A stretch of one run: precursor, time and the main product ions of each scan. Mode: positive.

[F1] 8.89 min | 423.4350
#1 228.9632[6]
#2 231.1087[7]
#3 265.1024[7]
#4 281.0884[7]
#5 282.1744[11]
#6 283.1916[6]
#7 284.1508[10]
#8 291.1006[7]
#9 293.1334[9]
#10 307.1448[8]
#11 308.2298[8]
#12 377.1805[10]
#13 386.3592[20]
#14 387.2110[20]
#15 404.2182[37]
#16 405.2623[100]
#17 406.2651[15]
#18 407.2246[6]

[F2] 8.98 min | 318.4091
#1 120.1223[3]
#2 252.2914[3]
#3 264.1884[3]
#4 265.2000[10]
#5 270.2703[10]
#6 271.1900[4]
#7 272.1694[2]
#8 282.2744[62]
#9 283.3105[11]
#10 284.3343[2]
#11 300.2849[100]
#12 301.2559[15]

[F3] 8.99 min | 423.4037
#1 163.0632[9]
#2 173.1502[10]
#3 215.0483[8]
#4 217.1815[9]
#5 245.1092[7]
#6 281.1308[9]
#7 283.2041[7]
#8 335.1575[13]
#9 337.1838[12]
#10 349.2661[8]
#11 363.2305[8]
#12 365.2814[7]
#13 377.2723[9]
#14 387.2765[19]
#15 403.2594[7]
#16 404.1950[18]
#17 405.2627[100]
#18 406.2766[30]

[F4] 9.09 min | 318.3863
#1 102.1241[5]
#2 120.1283[9]
#3 145.0726[5]
#4 149.0844[3]
#5 201.0844[4]
#6 264.2144[6]
#7 265.2517[7]
#8 270.2282[5]
#9 271.2973[4]
#10 275.1855[4]
#11 281.2382[6]
#12 282.2738[73]
#13 283.1184[7]
#14 284.3182[4]
#15 299.1606[7]
#16 300.2811[100]
#17 301.2537[26]
#18 310.2719[4]

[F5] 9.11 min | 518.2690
#1 184.0541[100]
#2 185.0451[4]
#3 279.1711[3]
#4 332.6780[2]
#5 470.9790[2]
#6 476.1337[3]
#7 498.2520[6]
#8 499.3403[5]
#9 500.2629[88]
#10 501.2171[12]
#11 501.3311[3]
#12 502.2573[4]

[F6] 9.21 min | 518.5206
#1 184.0824[23]
#2 500.2747[100]
#3 501.2772[28]
#4 502.2549[7]

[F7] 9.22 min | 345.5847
#1 121.1070[5]
#2 177.1986[5]
#3 189.2011[3]
#4 195.0853[4]
#5 197.1387[4]
#6 215.1104[6]
#7 233.1210[5]
#8 235.1861[4]
#9 257.1304[5]
#10 271.2199[8]
#11 275.1466[6]
#12 289.1633[4]
#13 309.3094[6]
#14 315.1839[100]
#15 316.1837[17]
#16 326.1968[5]
#17 327.1819[12]
#18 328.2271[4]

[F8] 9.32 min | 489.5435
#1 175.1200[8]
#2 187.1596[12]
#3 201.1814[11]
#4 215.1692[14]
#5 233.1901[7]
#6 383.3787[7]
#7 389.2668[13]
#8 407.3195[45]
#9 408.3832[13]
#10 417.2945[18]
#11 425.2670[24]
#12 426.2956[8]
#13 435.2748[76]
#14 436.2762[19]
#15 453.2999[100]
#16 454.3198[30]
#17 471.2894[21]
#18 472.2398[11]

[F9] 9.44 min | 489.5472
#1 161.1387[8]
#2 217.1882[7]
#3 389.2637[8]
#4 393.2916[7]
#5 407.2839[34]
#6 417.3407[10]
#7 423.3455[9]
#8 425.2407[36]
#9 426.2486[13]
#10 435.2692[78]
#11 436.3055[27]
#12 441.2621[18]
#13 442.2697[8]
#14 453.2694[100]
#15 454.3023[35]
#16 470.3120[26]
#17 471.2932[74]
#18 472.3702[33]

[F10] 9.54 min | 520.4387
#1 184.0602[100]
#2 185.0636[4]
#3 502.2983[81]
#4 503.2865[23]
#5 504.2267[3]

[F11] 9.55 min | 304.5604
#1 121.1333[5]
#2 134.9905[8]
#3 144.9905[4]
#4 149.0288[4]
#5 173.1222[8]
#6 212.1923[100]
#7 213.1534[7]
#8 243.1535[4]
#9 267.1684[13]
#10 268.9283[4]
#11 284.8034[4]
#12 285.3283[10]
#13 285.9286[4]
#14 291.1024[8]

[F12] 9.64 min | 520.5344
#1 184.0543[100]
#2 185.0359[6]
#3 502.3083[73]
#4 503.3038[21]
#5 504.3189[4]

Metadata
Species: Fungi
Acquired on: amaZon X
Preparation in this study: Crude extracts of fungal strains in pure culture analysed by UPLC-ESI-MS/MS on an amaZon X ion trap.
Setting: root endosphere isolate
Material: crude extract of pure fungal culture
Method: UPLC-ESI-MS/MS, amaZon X
Dataset: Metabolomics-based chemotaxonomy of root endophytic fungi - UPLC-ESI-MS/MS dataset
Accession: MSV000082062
